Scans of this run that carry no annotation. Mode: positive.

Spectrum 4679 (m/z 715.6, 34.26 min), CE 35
m/z | интенсивность (%)
:--- | :---
534.4 | 17
535.5 | 7
552.1 | 4
573.5 | 33
574.5 | 13
696.4 | 100
697.4 | 41

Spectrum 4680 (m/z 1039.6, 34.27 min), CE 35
m/z | интенсивность (%)
:--- | :---
405.3 | 39
423.3 | 100
567.0 | 66
581.4 | 88
585.3 | 34
638.3 | 19
725.2 | 24
730.8 | 22
731.4 | 30
742.4 | 56
743.3 | 31
761.2 | 45
762.0 | 22
779.5 | 23
889.1 | 24
891.0 | 21
893.2 | 30
927.4 | 20

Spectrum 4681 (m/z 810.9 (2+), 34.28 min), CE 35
m/z | интенсивность (%)
:--- | :---
666.3 | 17
680.2 | 61
681.1 | 12
722.4 | 8
723.1 | 11
727.7 | 6
736.7 | 100
737.6 | 18
788.1 | 16
793.2 | 8
994.5 | 5
1065.6 | 9
1066.5 | 6
1164.6 | 21
1165.6 | 9
1221.6 | 10
1222.6 | 6

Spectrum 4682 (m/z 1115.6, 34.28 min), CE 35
m/z | интенсивность (%)
:--- | :---
405.5 | 31
423.3 | 62
449.3 | 10
553.3 | 16
580.7 | 12
581.5 | 100
599.5 | 18
607.4 | 11
617.7 | 8
647.3 | 9
711.1 | 23
728.7 | 7
770.8 | 8
787.2 | 9
838.3 | 7
969.1 | 60
1080.1 | 8
1098.0 | 10

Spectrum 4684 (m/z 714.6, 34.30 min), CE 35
m/z | интенсивность (%)
:--- | :---
534.4 | 17
573.5 | 31
574.5 | 9
696.4 | 100

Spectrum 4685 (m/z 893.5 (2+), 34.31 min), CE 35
m/z | интенсивность (%)
:--- | :---
405.4 | 19
423.4 | 74
567.3 | 25
581.4 | 91
584.6 | 24
585.2 | 20
599.3 | 42
617.1 | 56
673.2 | 20
725.2 | 96
742.6 | 33
743.2 | 56
752.3 | 61
760.6 | 19
761.2 | 100
818.2 | 22
827.0 | 25
827.6 | 20

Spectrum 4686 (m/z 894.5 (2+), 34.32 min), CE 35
m/z | интенсивность (%)
:--- | :---
405.4 | 12
423.4 | 38
567.1 | 22
581.4 | 39
585.0 | 21
599.3 | 21
617.1 | 20
664.4 | 19
673.4 | 21
725.1 | 49
743.0 | 75
743.9 | 25
752.2 | 32
752.9 | 27
760.3 | 13
761.4 | 100
818.4 | 13
827.2 | 36

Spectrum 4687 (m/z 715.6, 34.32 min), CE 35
m/z | интенсивность (%)
:--- | :---
534.5 | 18
535.5 | 5
552.1 | 6
573.5 | 29
574.5 | 12
696.4 | 100
697.5 | 35

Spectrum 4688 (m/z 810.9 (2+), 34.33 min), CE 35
m/z | интенсивность (%)
:--- | :---
666.1 | 16
667.1 | 6
680.1 | 66
681.1 | 12
722.6 | 17
727.8 | 8
736.6 | 100
737.5 | 20
787.9 | 13
788.6 | 8
793.2 | 8
1065.6 | 10
1066.6 | 6
1164.6 | 22
1165.6 | 13
1221.7 | 9
1222.7 | 5

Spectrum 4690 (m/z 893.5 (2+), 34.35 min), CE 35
m/z | интенсивность (%)
:--- | :---
405.4 | 31
423.4 | 95
441.2 | 17
567.0 | 36
581.4 | 100
585.0 | 43
599.2 | 54
617.1 | 48
673.3 | 20
725.1 | 72
742.9 | 97
752.1 | 29
752.7 | 11
760.6 | 13
761.2 | 73
818.1 | 11
827.3 | 42
1025.1 | 8

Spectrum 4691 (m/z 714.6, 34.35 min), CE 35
m/z | интенсивность (%)
:--- | :---
534.4 | 17
573.5 | 34
574.5 | 12
696.4 | 100

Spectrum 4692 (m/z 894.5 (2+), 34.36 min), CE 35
m/z | интенсивность (%)
:--- | :---
423.4 | 51
567.1 | 34
581.4 | 46
585.2 | 43
599.2 | 34
617.1 | 24
664.4 | 30
673.3 | 16
725.1 | 71
726.2 | 19
743.1 | 100
744.1 | 28
752.5 | 80
760.5 | 21
761.1 | 100
761.9 | 52
818.1 | 15
827.3 | 52

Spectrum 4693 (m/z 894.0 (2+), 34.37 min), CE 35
m/z | интенсивность (%)
:--- | :---
405.4 | 17
423.3 | 57
441.3 | 19
566.9 | 34
581.3 | 50
585.0 | 29
599.3 | 31
617.2 | 23
673.2 | 18
725.1 | 68
743.0 | 90
744.0 | 20
752.4 | 58
760.4 | 14
761.3 | 100
818.2 | 12
827.1 | 22
827.8 | 15

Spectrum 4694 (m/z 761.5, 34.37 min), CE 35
m/z | интенсивность (%)
:--- | :---
235.6 | 9
308.2 | 11
423.3 | 46
442.3 | 12
567.1 | 9
571.6 | 9
574.8 | 9
581.3 | 51
617.4 | 10
648.8 | 9
678.0 | 12
678.6 | 12
704.5 | 25
716.2 | 10
725.1 | 100
725.7 | 9
742.3 | 23
743.3 | 17

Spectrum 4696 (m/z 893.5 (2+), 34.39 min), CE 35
m/z | интенсивность (%)
:--- | :---
405.4 | 25
423.3 | 79
441.4 | 11
567.0 | 41
581.3 | 100
585.1 | 35
599.1 | 56
616.7 | 16
617.3 | 54
664.2 | 21
673.2 | 17
725.1 | 89
742.4 | 36
743.2 | 74
752.1 | 54
760.9 | 97
818.0 | 16
827.3 | 45

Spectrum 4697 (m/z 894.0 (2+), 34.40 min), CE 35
m/z | интенсивность (%)
:--- | :---
405.4 | 16
423.4 | 62
567.0 | 39
581.3 | 54
584.8 | 20
585.4 | 16
599.2 | 41
617.1 | 28
673.2 | 17
725.1 | 72
743.1 | 85
744.0 | 15
752.3 | 54
761.0 | 100
761.9 | 26
818.3 | 13
827.0 | 21
827.8 | 18

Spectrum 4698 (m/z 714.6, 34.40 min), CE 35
m/z | интенсивность (%)
:--- | :---
534.5 | 15
573.5 | 31
574.5 | 11
696.4 | 100

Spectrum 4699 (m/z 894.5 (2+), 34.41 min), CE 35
m/z | интенсивность (%)
:--- | :---
405.4 | 14
423.3 | 26
567.0 | 20
581.3 | 31
582.4 | 11
584.9 | 16
599.4 | 18
617.2 | 18
673.4 | 17
725.1 | 45
726.1 | 10
743.3 | 78
752.4 | 51
760.5 | 15
761.5 | 100
818.2 | 12
827.0 | 12
827.7 | 18

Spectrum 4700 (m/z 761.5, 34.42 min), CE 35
m/z | интенсивность (%)
:--- | :---
217.5 | 7
349.4 | 5
364.3 | 5
405.4 | 10
423.3 | 19
479.3 | 6
548.6 | 9
567.1 | 16
581.3 | 22
585.4 | 6
599.2 | 8
616.9 | 16
644.8 | 6
715.3 | 12
724.3 | 15
725.3 | 100
726.6 | 14
746.7 | 8

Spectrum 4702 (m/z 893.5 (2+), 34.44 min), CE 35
m/z | интенсивность (%)
:--- | :---
405.4 | 35
423.5 | 99
441.3 | 15
567.0 | 48
581.4 | 80
584.9 | 26
599.4 | 40
617.3 | 21
664.6 | 13
725.1 | 100
742.8 | 62
743.4 | 45
752.3 | 34
760.3 | 14
761.2 | 92
762.0 | 14
818.4 | 16
827.3 | 34

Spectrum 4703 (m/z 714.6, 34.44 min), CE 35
m/z | интенсивность (%)
:--- | :---
534.4 | 17
573.5 | 32
574.6 | 12
696.4 | 100

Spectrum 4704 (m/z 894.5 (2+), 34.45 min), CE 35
m/z | интенсивность (%)
:--- | :---
423.4 | 69
567.1 | 39
581.4 | 40
582.4 | 19
585.1 | 40
599.0 | 28
617.1 | 32
725.1 | 100
726.1 | 17
742.5 | 22
743.3 | 87
752.3 | 67
760.8 | 56
761.5 | 95
762.2 | 21
818.0 | 27
827.1 | 29
827.9 | 20

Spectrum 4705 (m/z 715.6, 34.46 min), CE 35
m/z | интенсивность (%)
:--- | :---
534.4 | 14
535.5 | 5
552.2 | 5
573.5 | 31
574.5 | 11
696.4 | 100
697.4 | 33

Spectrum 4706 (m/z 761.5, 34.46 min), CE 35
m/z | интенсивность (%)
:--- | :---
293.5 | 11
363.1 | 38
405.5 | 51
423.5 | 48
440.3 | 13
481.3 | 11
505.7 | 14
581.5 | 71
585.1 | 30
619.6 | 24
648.6 | 23
663.8 | 15
690.2 | 14
704.3 | 15
715.3 | 22
725.1 | 100
742.3 | 25
744.5 | 19

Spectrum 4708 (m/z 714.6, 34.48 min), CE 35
m/z | интенсивность (%)
:--- | :---
534.4 | 18
573.5 | 35
574.6 | 10
696.4 | 100

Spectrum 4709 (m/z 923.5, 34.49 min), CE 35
m/z | интенсивность (%)
:--- | :---
365.4 | 5
405.5 | 29
423.4 | 100
424.4 | 7
441.4 | 7
549.1 | 6
566.5 | 8
567.1 | 48
581.4 | 86
582.5 | 6
584.9 | 6
599.3 | 19
724.6 | 7
725.2 | 58
743.1 | 15

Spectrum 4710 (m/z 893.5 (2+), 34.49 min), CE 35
m/z | интенсивность (%)
:--- | :---
405.3 | 38
423.4 | 100
441.4 | 30
549.2 | 17
567.1 | 27
581.4 | 97
585.0 | 24
599.2 | 49
617.1 | 23
673.4 | 16
724.7 | 66
725.4 | 83
726.2 | 15
743.4 | 73
752.4 | 53
761.0 | 94
818.4 | 35
827.1 | 24

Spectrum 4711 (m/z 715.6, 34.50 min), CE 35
m/z | интенсивность (%)
:--- | :---
534.4 | 14
535.4 | 6
552.2 | 4
573.5 | 30
574.5 | 11
696.4 | 100
697.4 | 32

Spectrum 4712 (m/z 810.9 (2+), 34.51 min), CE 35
m/z | интенсивность (%)
:--- | :---
666.1 | 32
680.1 | 95
681.0 | 21
722.5 | 12
723.2 | 11
727.7 | 10
736.5 | 100
737.1 | 85
787.8 | 14
788.7 | 16
793.5 | 15
994.5 | 6
1065.6 | 17
1164.7 | 27
1165.6 | 19
1166.6 | 6
1221.6 | 11
1222.7 | 7

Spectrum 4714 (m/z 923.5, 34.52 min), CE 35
m/z | интенсивность (%)
:--- | :---
365.5 | 6
405.4 | 18
423.4 | 100
441.3 | 6
566.9 | 45
581.3 | 70
582.3 | 4
584.9 | 7
599.2 | 17
725.2 | 61
743.0 | 14

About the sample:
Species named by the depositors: Glycine max
Mass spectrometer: LTQ-FT (Thermo Fisher Scientific)
Sample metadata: cultivar: Koitozairai; tissue: green seed; organism: Glycine max
Project: Comparison of seed metabolites among soybean varieties
